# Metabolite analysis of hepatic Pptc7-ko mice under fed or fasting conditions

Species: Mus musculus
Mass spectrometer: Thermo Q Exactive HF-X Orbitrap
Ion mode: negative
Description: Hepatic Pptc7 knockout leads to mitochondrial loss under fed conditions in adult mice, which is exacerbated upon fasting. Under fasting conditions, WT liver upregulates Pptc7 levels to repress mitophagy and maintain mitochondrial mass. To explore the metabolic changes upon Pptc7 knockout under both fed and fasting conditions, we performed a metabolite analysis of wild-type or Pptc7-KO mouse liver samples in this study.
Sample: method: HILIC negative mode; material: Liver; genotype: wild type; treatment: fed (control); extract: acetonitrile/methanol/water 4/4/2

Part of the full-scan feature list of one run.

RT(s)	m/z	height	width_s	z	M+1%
1005	295.888	1.2e6	358	1	16
1006	293.945	2.9e6	477	-	-
1006	313.898	1.5e6	368	-	-
1006	172.916	9.7e5	40	-	-
1007	449.846	1.6e6	219	-	-
1007	76.969	1.4e6	8	-	-
1007	95.979	1.8e6	54	-	-
1008	101.023	1.6e6	8	-	-
1009	84.950	1.6e6	4	-	-
1009	82.953	4.5e6	45	-	-
1010	630.745	1.8e6	113	-	-
1010	491.802	1.3e6	246	-	-
1010	492.800	9.5e5	307	-	-
1010	553.766	8.9e5	169	-	-
1012	140.985	1.5e6	29	-	-
1017	155.125	2.6e6	5	-	-
1017	173.103	2.3e6	4	-	-
1017	233.152	1.3e6	4	1	12
1017	91.029	1.1e6	3	-	-
1017	141.123	9.9e5	22	-	-
1017	136.990	2.8e6	11	-	-
1017	154.967	1.0e6	10	-	-
1017	172.917	8.5e5	11	-	-
1018	366.886	1.0e6	190	-	-
1018	433.832	1.0e6	181	-	-
1019	101.023	1.7e6	5	-	-
1020	79.956	5.3e6	4	-	-
1020	111.946	2.7e6	5	-	-
1020	124.006	1.6e6	5	-	-
1020	120.037	1.3e6	71	-	-
1020	88.039	2.0e6	27	-	-
1021	101.023	1.7e6	4	-	-
1021	173.000	7.9e5	19	-	-
1022	91.029	1.1e6	6	-	-
1023	136.990	2.6e6	5	-	-
1023	136.935	7.5e5	17	-	-
1026	91.029	1.1e6	10	-	-
1026	75.008	6.7e5	22	-	-
1026	95.979	1.7e6	22	-	-
1030	84.950	1.6e6	20	-	-
1030	76.969	1.3e6	23	-	-
1034	76.969	1.4e6	6	-	-
1034	101.024	1.4e6	20	-	-
1035	131.082	3.3e6	9	-	-
1036	154.967	9.3e5	14	-	-
1036	227.101	6.4e5	8	-	-
1037	196.902	8.0e5	436	-	-
1038	233.978	3.4e6	509	-	-
1038	136.990	2.8e6	22	-	-
1039	95.979	1.8e6	36	-	-
1039	374.862	6.5e5	70	-	-
1041	392.907	3.1e6	499	-	-
1041	234.976	2.5e6	514	-	-
1041	209.934	1.4e6	474	-	-
1042	370.923	2.2e6	299	-	-
1042	629.747	1.8e6	258	-	-
1042	173.000	8.4e5	9	-	-
1043	103.039	6.8e5	103	-	-
1044	140.985	1.4e6	11	-	-
1046	76.969	1.4e6	10	-	-
1048	155.035	9.7e5	23	-	-
1050	136.935	8.4e5	27	-	-
1050	136.990	2.9e6	7	-	-
1050	84.950	1.6e6	68	-	-
1051	91.029	1.2e6	23	-	-
1052	511.810	1.0e6	196	-	-
1052	172.916	9.3e5	31	-	-
1053	448.846	4.9e6	369	-	-
1054	143.020	7.4e5	76	-	-
1057	136.990	2.9e6	9	-	-
1058	136.935	7.9e5	3	-	-
1058	154.965	1.1e6	17	-	-
1059	450.844	1.3e6	281	-	-
1059	172.917	9.0e5	10	-	-
1061	136.935	7.4e5	5	-	-
1062	157.005	3.0e6	511	-	-
1062	471.883	7.6e5	225	-	-
1063	76.969	1.3e6	16	-	-
1064	156.004	5.2e6	530	-	-
1064	288.909	3.0e6	464	-	-
1064	136.990	2.9e6	8	-	-
1064	101.024	1.4e6	72	-	-
1065	91.029	1.2e6	9	-	-
1068	95.979	1.5e6	4	-	-
1069	76.969	1.1e6	6	-	-
1070	91.029	1.1e6	4	-	-
1070	88.987	9.3e5	100	-	-
1073	95.979	1.6e6	5	-	-
1073	120.037	1.1e6	3	-	-
1075	76.969	1.1e6	5	-	-
1075	91.029	1.1e6	6	-	-
1076	315.927	3.2e6	516	-	-
1076	136.990	3.0e6	35	-	-
1077	175.954	8.8e5	512	-	-
1077	120.037	1.1e6	5	-	-
1077	116.928	7.0e5	89	-	-
1078	76.969	1.2e6	12	-	-
1079	154.967	1.0e6	27	-	-
1080	120.037	1.3e6	3	-	-
1081	91.029	1.0e6	9	-	-
1084	90.027	6.4e5	290	-	-
1086	155.036	1.1e6	32	-	-
1087	140.985	1.4e6	3	-	-
1088	95.979	1.8e6	8	-	-
1088	112.985	6.7e5	9	-	-
1089	91.029	1.0e6	14	-	-
1090	76.969	1.2e6	3	-	-
1092	140.985	1.6e6	7	-	-
1092	76.969	1.4e6	18	-	-
1092	87.008	8.0e5	70	-	-
1093	155.129	1.2e6	7	-	-
1093	173.108	9.7e5	11	-	-
1093	136.935	7.9e5	49	-	-
1097	140.985	1.6e6	16	-	-
1098	310.956	3.4e6	430	-	-
1099	155.038	8.6e5	8	-	-
1101	155.036	1.0e6	32	-	-
1102	91.029	1.1e6	6	-	-
1105	310.547	7.6e5	11	-	-
1107	95.979	1.6e6	30	-	-
1107	82.953	4.5e6	63	-	-
1111	414.822	1.4e6	71	-	-
1112	201.025	2.5e6	356	-	-
1112	91.029	1.1e6	26	-	-
1114	172.915	8.3e5	19	-	-
1115	75.008	7.3e5	20	-	-
1117	103.039	7.6e5	62	-	-
1120	140.985	1.5e6	7	-	-
1120	84.950	1.7e6	106	-	-
1120	120.037	1.2e6	25	-	-
1122	76.968	1.1e6	4	-	-
1123	140.985	1.6e6	11	-	-
1124	136.990	2.8e6	29	-	-
1124	76.969	1.2e6	23	-	-
1124	155.036	1.0e6	28	-	-
1125	172.998	9.0e5	52	-	-
1125	136.935	7.4e5	18	-	-
1126	121.029	7.1e5	327	-	-
1127	88.987	1.3e6	63	-	-
1130	95.979	1.7e6	30	-	-
1131	173.000	7.9e5	17	-	-
1135	134.046	8.2e5	46	-	-
1136	115.039	7.3e5	297	-	-
1138	136.990	2.6e6	27	-	-
1140	82.953	3.9e6	5	-	-
1140	154.967	1.1e6	21	-	-
1140	155.038	8.9e5	20	-	-
1143	172.917	8.2e5	21	-	-
1145	136.935	6.5e5	18	-	-
1147	101.024	1.3e6	62	-	-
1148	335.903	7.6e5	74	-	-
1149	120.037	1.2e6	5	-	-
1149	130.956	1.1e6	279	-	-
1153	91.029	1.1e6	28	-	-
1154	120.037	1.1e6	6	-	-
1155	136.935	7.2e5	28	-	-
1156	154.967	9.5e5	6	-	-
1156	155.038	9.9e5	14	-	-
1159	96.977	9.7e5	397	-	-
1160	82.953	4.3e6	25	-	-
1161	76.969	1.1e6	33	-	-
1163	95.979	1.7e6	4	-	-
1164	140.985	1.6e6	17	-	-
1165	87.008	7.8e5	140	-	-
1168	140.985	1.5e6	3	-	-
1168	79.956	1.7e6	3	-	-
1168	124.007	1.6e6	4	-	-
1168	75.008	7.8e5	53	-	-
1169	76.969	1.2e6	11	-	-
1169	116.025	9.9e5	79	-	-
1170	95.979	1.7e6	6	-	-
1172	82.953	4.0e6	10	-	-
1172	120.037	1.3e6	16	-	-
1173	140.985	1.6e6	5	-	-
1173	154.965	1.1e6	20	-	-
1173	172.915	8.0e5	32	-	-
1174	136.990	2.5e6	17	-	-
1176	140.985	1.5e6	8	-	-
1176	76.968	8.2e5	4	-	-
1177	79.956	2.4e6	4	-	-
1177	124.007	1.3e6	7	-	-
1177	111.946	1.1e6	4	-	-
1178	155.038	8.5e5	6	-	-
1178	90.027	7.4e5	129	-	-
1179	95.979	1.6e6	9	-	-
1179	173.000	7.5e5	9	-	-
1180	136.935	7.2e5	29	-	-
1180	120.037	1.3e6	4	-	-
1183	91.029	1.1e6	70	-	-
1183	172.997	6.9e5	6	-	-
1185	129.055	6.4e5	69	-	-
1185	82.953	4.0e6	28	-	-
1185	140.985	1.5e6	4	-	-
1185	76.969	1.3e6	8	-	-
1186	154.966	9.8e5	20	-	-
1186	172.917	7.2e5	17	-	-
1186	103.039	7.1e5	62	-	-
1187	140.985	1.4e6	3	-	-
1189	120.037	1.4e6	8	-	-
1190	154.876	3.4e6	15	-	-
